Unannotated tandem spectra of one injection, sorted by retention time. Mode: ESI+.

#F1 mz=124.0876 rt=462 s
TALL (> 25 %): [124.0857]
MEDIUM (5–25 %): [83.0592 84.0539 95.0508 96.0768 107.0572 115.9719 116.9708]

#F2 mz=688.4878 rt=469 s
TALL (> 25 %): [81.0320 99.0804 117.0900 175.1347 186.1268 233.1804 389.2574 447.2897 505.3578]
MEDIUM (5–25 %): [133.0874 137.0100 158.1315 176.9872 215.1457 234.1882 279.0908 291.2319 313.2018 387.2334 393.0795 437.2750 448.2968 449.7924 505.3170 621.4192 646.6179 679.4839 686.4487]

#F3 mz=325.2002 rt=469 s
TALL (> 25 %): [261.8927 279.9064 325.1961]
MEDIUM (5–25 %): [98.9602 117.9628 118.9653 137.1026 143.1211 158.1071 163.1084 186.2211 186.9539 205.1851 210.8823 217.8881 232.8679 233.8643 243.8833 259.9055 261.8365 262.9013 263.8934 265.0995 269.1419 284.2903 285.9131 295.1714 307.2308]

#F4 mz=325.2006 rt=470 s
TALL (> 25 %): [261.8979 325.2000]
MEDIUM (5–25 %): [97.0984 115.9641 116.9706 139.9895 156.0188 194.0666 215.8914 230.8887 243.8777 245.8917 253.8949 256.2661 263.8928 269.1341 279.9066 285.2785 323.1435]
SHORT (≤ 5 %): [83.0871 90.9889 115.0784 125.1015 150.1381 159.0869 193.8714 255.2146 303.0647]

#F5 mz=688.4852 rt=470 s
TALL (> 25 %): [81.0299 99.0789 117.0901 157.1060 177.1166 186.1249 215.1438 331.2067 371.2417 389.2495 447.2899 563.3735 621.4212]
MEDIUM (5–25 %): [136.9805 175.1320 206.1382 206.1500 233.1770 244.1676 282.2699 291.2209 325.1673 448.3128 505.3321 561.3604 644.5879 677.4559 679.4744]

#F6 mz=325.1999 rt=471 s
TALL (> 25 %): [325.1995]
MEDIUM (5–25 %): [116.9708 174.8677 210.8826 243.8835 251.9095 261.8960 279.9077 285.2828]
SHORT (≤ 5 %): [85.0641 110.9841 113.0302 123.1189 124.0330 142.0351 153.0399 163.9660 180.1147 189.9753 201.1995 202.8662 213.9026 232.8647 235.8808 258.8863 263.8913 303.2638 303.6718]

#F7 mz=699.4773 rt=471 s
TALL (> 25 %): [697.4099 699.4778]
MEDIUM (5–25 %): [137.1434 149.0606 165.0176 215.1487 233.1740 245.1374 287.1169 387.2345 389.2492 447.2915 451.1939 505.3328 681.9331 697.4620]
SHORT (≤ 5 %): [81.0324 133.9640 183.0102 183.1131 194.0302 249.3103 267.1126 359.2398 551.2740 662.4752 688.9662 696.9942]

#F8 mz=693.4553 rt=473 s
TALL (> 25 %): [691.4421 693.4611]
MEDIUM (5–25 %): [137.0159 142.0827 157.1048 211.0949 212.1007 244.1675 265.2492 332.3168 347.1936 359.2371 383.2020 447.2898 451.3444 505.3573 524.9352 634.8254]
SHORT (≤ 5 %): [81.0298 83.0858 98.1050 184.1361 233.1276 246.9025 265.1504 343.1885 448.2299 593.3040]

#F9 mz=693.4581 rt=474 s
TALL (> 25 %): [693.4623]
MEDIUM (5–25 %): [691.4554]
SHORT (≤ 5 %): [89.0536 107.0876 115.0778 139.0059 152.1459 168.9366 221.1161 227.1334 233.1847 234.1850 271.1153 305.1402 349.2554 371.1526 377.2767 378.1526 379.1643 394.9923 437.2209 505.3475 546.1710 577.5579 615.3244 633.1470 677.4875 691.5179]

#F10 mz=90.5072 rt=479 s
TALL (> 25 %): [78.9992 79.9967 88.0039]

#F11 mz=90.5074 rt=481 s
TALL (> 25 %): [79.0023 88.0045 88.0573]

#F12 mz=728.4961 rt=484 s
TALL (> 25 %): [728.4962]
MEDIUM (5–25 %): [101.0977 117.0913 157.1272 175.1369 186.1255 505.3296 506.3389]
SHORT (≤ 5 %): [81.0296 123.0818 140.0763 166.1170 176.7955 195.1376 206.1349 215.1501 224.1686 244.1813 255.1585 273.2089 282.2123 331.2125 449.2198 563.3685 661.1600 724.4661 724.9857 725.4749]

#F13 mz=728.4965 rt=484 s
TALL (> 25 %): [728.4958]
MEDIUM (5–25 %): [87.0430 175.1337 273.1888 447.2843 561.3658]
SHORT (≤ 5 %): [101.0953 115.0737 117.0897 126.0700 137.1090 157.1050 159.1424 166.1362 195.1568 197.1193 233.1774 389.2599 487.0630 503.3161 506.3399 617.1564 621.4146 677.7272 679.4579 724.9692 725.4788 726.3749]

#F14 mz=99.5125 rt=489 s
TALL (> 25 %): [88.0055 97.0111]
MEDIUM (5–25 %): [78.9980 84.9472 89.0029 93.0022 98.0111]

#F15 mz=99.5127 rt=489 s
TALL (> 25 %): [88.0042 97.0099]
MEDIUM (5–25 %): [78.9981 79.9962 83.9978 84.9460 89.0031 98.0097]

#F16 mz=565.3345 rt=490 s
TALL (> 25 %): [281.2979 282.2826 299.3029 310.3224 311.3148 327.3398 565.3392]
MEDIUM (5–25 %): [81.0686 101.0531 111.0453 126.0652 140.0716 190.0078 190.9045 194.0732 197.9963 209.1287 215.0859 237.1728 279.1534 283.2796 299.1244 308.1754 309.3275 321.2473 345.2052 351.7032 453.2105]

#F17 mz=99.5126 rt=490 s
TALL (> 25 %): [88.0031 97.0100]
MEDIUM (5–25 %): [78.9975 84.9750 89.0047 94.0004 98.0074]

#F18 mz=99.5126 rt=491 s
TALL (> 25 %): [88.0049 97.0102 98.0067]
MEDIUM (5–25 %): [78.9971 83.9961 89.0026]
SHORT (≤ 5 %): [84.9481]

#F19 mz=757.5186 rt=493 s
TALL (> 25 %): [757.5186]
MEDIUM (5–25 %): [117.0915]
SHORT (≤ 5 %): [157.1260 159.1087 159.1360 165.0913 173.1213 184.0799 187.1508 215.1491 231.1398 235.1346 239.1548 241.0683 241.1111 258.0195 279.2023 332.7347 368.7050 389.2577 447.2969 448.3139 487.6923 506.3367 563.3784 619.6243 622.4529 681.4954]

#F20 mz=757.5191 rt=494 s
TALL (> 25 %): [757.5167]
MEDIUM (5–25 %): [117.0916]
SHORT (≤ 5 %): [83.0853 93.0716 101.0950 135.1171 138.0547 145.1029 170.0763 175.1390 184.0798 186.1244 187.9668 236.2105 302.2093 338.1039 351.7249 409.7578 429.2834 561.3627 563.3700 589.6407 619.3904 621.4238 632.9104 675.6885 749.1635 755.4984]

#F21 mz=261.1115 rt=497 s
TALL (> 25 %): [261.1135]
MEDIUM (5–25 %): [76.9349 116.9722 137.9674 141.0297 173.0769 175.0443 176.8541 177.0339 185.1420 199.9618 202.8653 220.8556 220.8757 226.8972 228.1972 228.8933 231.0284 232.8709 233.8998 235.8943 236.8958]
SHORT (≤ 5 %): [192.8726 215.8959]

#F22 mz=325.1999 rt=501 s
TALL (> 25 %): [261.8973 325.1987]
MEDIUM (5–25 %): [85.1027 97.0634 115.9672 116.9707 123.0390 139.9896 147.0812 149.0592 171.0802 179.1828 192.8750 194.8713 212.8728 215.8883 220.8636 233.9018 238.8857 243.8896 245.8853 253.8980 259.9004 263.9010 265.2481 279.9125 293.6917 315.2326]

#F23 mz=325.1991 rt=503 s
TALL (> 25 %): [261.8972 279.9069 325.2026]
MEDIUM (5–25 %): [115.0207 115.9625 117.9784 149.1346 178.0778 192.8797 202.8701 210.8837 217.8896 230.8688 231.0642 231.1053 233.9040 234.9057 236.9013 241.8975 243.8841 245.8803 262.8932 263.8990 277.9092 280.8979 281.9024 284.9257 323.2159]

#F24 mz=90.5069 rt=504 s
TALL (> 25 %): [88.0043]

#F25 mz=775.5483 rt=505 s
TALL (> 25 %): [81.0298 81.0684 93.0714 99.0814 101.0996 117.0930 157.1013 175.1348 186.1304 206.1396 215.1447 233.1767 244.1687 331.2061 371.2434 389.2524 447.2946 448.2952 503.3260 505.3358 563.3771 621.4176 622.4219 679.4642 693.9802 737.5112 738.5128 739.5113]

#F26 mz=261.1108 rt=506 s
TALL (> 25 %): [261.1101]
MEDIUM (5–25 %): [83.0502 111.0815 116.9737 122.0589 134.1207 155.0978 156.0863 184.1066 190.8747 201.1122 202.8692 210.8843 212.8753 212.8970 215.8913 216.8918 218.8812 219.8821 230.8910 233.8979 240.8886 247.9102 254.9111]
SHORT (≤ 5 %): [221.8838]

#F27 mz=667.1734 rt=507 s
TALL (> 25 %): [99.0825 108.0845 115.0745 117.0925 135.1024 167.0576 225.0409 239.0964 267.0040 325.1948 355.0622 359.0275 360.0345 429.0912 430.0978]
MEDIUM (5–25 %): [87.0432 91.0585 147.0722 149.0255 149.0423 175.1320 209.0118 226.0459 285.0145 356.0762 361.0232 431.0897 663.4695]

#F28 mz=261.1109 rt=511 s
TALL (> 25 %): [261.1109]
MEDIUM (5–25 %): [95.0889 116.9723 135.1167 175.0250 176.9673 192.8761 209.0858 210.1308 215.8887 222.0825 243.8867 245.1048 246.9043 251.9092 255.9104 256.8897 256.9109]
SHORT (≤ 5 %): [149.9141 219.8789 233.8954 233.9634 234.1468 238.8849 250.0366]

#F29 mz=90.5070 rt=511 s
TALL (> 25 %): [78.9986 79.9979 88.0028 89.0011]

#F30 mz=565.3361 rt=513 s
TALL (> 25 %): [565.3356]
MEDIUM (5–25 %): [101.0608 123.0806 185.0201 229.0900 239.0847 255.0885 263.1121 266.2317 279.0410 281.2976 282.2815 283.2806 299.3049 309.3182 310.3098 327.3388 494.2436 547.5518 561.3577]
SHORT (≤ 5 %): [90.8781 135.1164 196.1171 209.1192 227.0896 243.0796 247.2033 314.0775]

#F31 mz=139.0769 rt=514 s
TALL (> 25 %): [139.0752]
MEDIUM (5–25 %): [98.9595 116.9722 121.0684 123.0790 125.0502]

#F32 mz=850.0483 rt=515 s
TALL (> 25 %): [807.9939 809.0114]
MEDIUM (5–25 %): [109.0904 113.0945 123.1187 133.0840 138.1163 153.0946 155.9827 164.9577 167.9389 173.1208 228.9073 233.0841 265.0146 283.2505 285.2875 289.9072 290.1867 316.9477 397.0345 397.1555 400.7630 496.8075 499.4950 655.9532 810.0314 846.5745]

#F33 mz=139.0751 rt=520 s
TALL (> 25 %): [139.0761]
MEDIUM (5–25 %): [96.0849 97.0664 98.9571 115.9621 116.9720 118.9685 121.0631 121.0899 125.9615 126.9719]
SHORT (≤ 5 %): [96.9434 98.9436]

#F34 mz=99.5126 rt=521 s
TALL (> 25 %): [88.0044 97.0098]
MEDIUM (5–25 %): [78.9982 84.9965 89.0033 98.0078]

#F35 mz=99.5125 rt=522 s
TALL (> 25 %): [88.0047 97.0109 98.0058]
MEDIUM (5–25 %): [78.9944 83.9968 89.0062 89.1226 90.9689 92.9469 93.0022]

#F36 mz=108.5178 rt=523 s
TALL (> 25 %): [88.0059 96.9936 97.0113 97.1291 98.0076 100.0098]

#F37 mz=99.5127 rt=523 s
TALL (> 25 %): [88.0040 97.0094]
MEDIUM (5–25 %): [79.9964 98.0109]
SHORT (≤ 5 %): [92.9460]

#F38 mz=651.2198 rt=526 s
TALL (> 25 %): [337.1064]
MEDIUM (5–25 %): [170.0931 321.0903 338.1089 339.1071 440.5052 648.4301]
SHORT (≤ 5 %): [95.0498 113.1003 123.1203 155.0281 177.1670 235.0996 264.2660 308.9841 316.8834 374.3473 382.7922 397.2141 406.0790 407.2490 411.3660 555.6895 590.3983 607.3814 631.4997 633.4728 635.3510]

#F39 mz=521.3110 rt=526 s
TALL (> 25 %): [521.3059]
MEDIUM (5–25 %): [81.0679 91.0576 133.9794 151.0679 167.9082 184.0671 189.0448 196.0426 202.0460 206.9183 215.1124 223.0681 228.9815 251.0424 256.1266 276.1335 290.8645 337.1613 339.1607 368.1778 377.1877 410.1513 455.7090 476.2953 504.4461 519.2487 519.2939]

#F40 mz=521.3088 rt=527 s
TALL (> 25 %): [521.3122]
MEDIUM (5–25 %): [83.0867 109.1046 111.0034 111.0393 121.0324 135.1202 148.0684 149.0467 162.9105 190.8990 214.0505 225.1154 228.0966 234.1132 234.1460 277.1717 299.0690 303.1611 306.1353 351.2828 364.1547 364.8204 365.1647 396.7217 477.0234 486.3689 519.3137]

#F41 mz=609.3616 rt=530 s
TALL (> 25 %): [609.3613]
MEDIUM (5–25 %): [85.0297 87.0451 97.1011 108.0855 110.1026 123.0433 130.8395 132.9796 137.1328 161.0080 170.0627 170.9956 190.9162 195.0931 201.1884 201.9680 205.0365 235.8384 253.1390 267.1513 301.9521 309.1371 350.3595 357.0689 370.7961 483.2401 607.4279]

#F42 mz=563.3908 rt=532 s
TALL (> 25 %): [81.0315 115.0762 117.0932 157.1044 175.1329 186.1259 215.1436 233.1760 255.1600 273.1823 282.2805 283.2829 299.3040 309.3191 342.2355 389.2537 409.2651 438.2831 467.3099 487.3221 505.3403]
MEDIUM (5–25 %): [109.1035 174.9514 310.3362 313.1942 371.2336 447.2966 561.4133]

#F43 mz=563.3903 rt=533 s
TALL (> 25 %): [81.0308 108.0858 255.1497 273.1896 282.2854 310.3089 327.3301 331.2108 337.1140 351.2334 379.2462 380.2508 380.7515 389.2488 400.2628 438.2878 447.2890 496.3300 561.3710]
MEDIUM (5–25 %): [118.0933 160.9795 186.1297 204.0319 215.0850 301.1705 309.2203 349.6602 525.3442]

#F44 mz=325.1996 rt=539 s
TALL (> 25 %): [261.8963 279.9050 325.2007]
MEDIUM (5–25 %): [116.9729 123.0413 132.9448 149.0982 153.0531 164.0819 192.9841 203.8737 205.1233 215.8953 220.8847 228.8902 230.8862 231.2116 231.8978 238.8789 239.1402 243.8786 245.8845 262.8998 263.8933 266.1115 279.8695 281.9348 323.1954]

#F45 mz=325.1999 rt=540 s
TALL (> 25 %): [233.9055 243.8854 261.8985 279.9089 325.1990]
MEDIUM (5–25 %): [77.0051 113.0588 115.9656 116.9715 126.9648 151.1536 172.8720 210.8844 215.8845 217.8693 220.8637 238.8851 244.8868 258.2000 259.9026 262.8941 263.8977 268.9247 279.1919 279.8600 281.9137 284.9194 290.2166]

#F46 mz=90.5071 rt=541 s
TALL (> 25 %): [88.0049 88.5053]

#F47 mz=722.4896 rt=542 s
TALL (> 25 %): [439.2081 495.2625 496.2773 663.4578 664.4630]
MEDIUM (5–25 %): [122.0323 130.0762 137.1079 147.1189 152.1557 175.0107 175.1349 216.1611 233.1787 265.1385 327.0741 328.0797 384.1474 411.3348 438.8538 440.2070 516.2585 525.3674 551.3317 607.3840 665.4576 719.4737 720.3435]

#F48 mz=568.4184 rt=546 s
TALL (> 25 %): [87.0449 99.0796 101.0957 108.0850 117.0920 175.1349 565.3381 566.3397]
MEDIUM (5–25 %): [79.0631 81.0684 115.0744 118.0960 137.1055 139.0364 157.1216 166.1296 233.1797 234.1758 282.2810 283.2884 291.2219 310.3096 311.3181 367.2703 383.1815 427.2045 533.2543 547.5604]

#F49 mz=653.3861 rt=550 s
TALL (> 25 %): [337.1085 653.3858]
MEDIUM (5–25 %): [337.0617 338.1100 650.4554]
SHORT (≤ 5 %): [93.0701 150.9940 186.1006 190.8965 207.0650 223.0692 225.0412 245.0954 250.9691 264.2731 271.1441 282.2767 295.1369 301.0784 312.8882 315.1424 315.1678 337.0410 371.2550 408.3892 420.2166 447.1155 614.6327]

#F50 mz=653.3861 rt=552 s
TALL (> 25 %): [337.1048 653.3896]
MEDIUM (5–25 %): [227.0923 308.2609 338.1120]
SHORT (≤ 5 %): [111.1137 112.0109 145.0571 146.9395 147.0862 176.7883 189.0406 199.2040 223.0617 247.2438 263.2086 271.1560 274.1568 280.2600 290.0939 321.1713 365.1270 369.2342 395.2896 413.3044 424.3592 541.2729 554.8636]

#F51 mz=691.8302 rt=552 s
TALL (> 25 %): [108.0853 117.0905 157.1220 175.1376 233.1772 389.2551 447.2885]
MEDIUM (5–25 %): [79.0669 81.0301 97.0671 99.0799 137.1099 157.0846 159.1408 166.1298 185.1196 206.1413 224.1615 234.1812 253.8606 291.2226 292.2080 448.2929 467.3198 483.3559 505.3378 679.4680 680.4517]

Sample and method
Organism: Homo sapiens
Mass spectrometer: maXis
Sample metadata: extract: 90% EtOH; treatment: antibiotic use within <6 months; material: stool; clinical group: vaginal birth
Data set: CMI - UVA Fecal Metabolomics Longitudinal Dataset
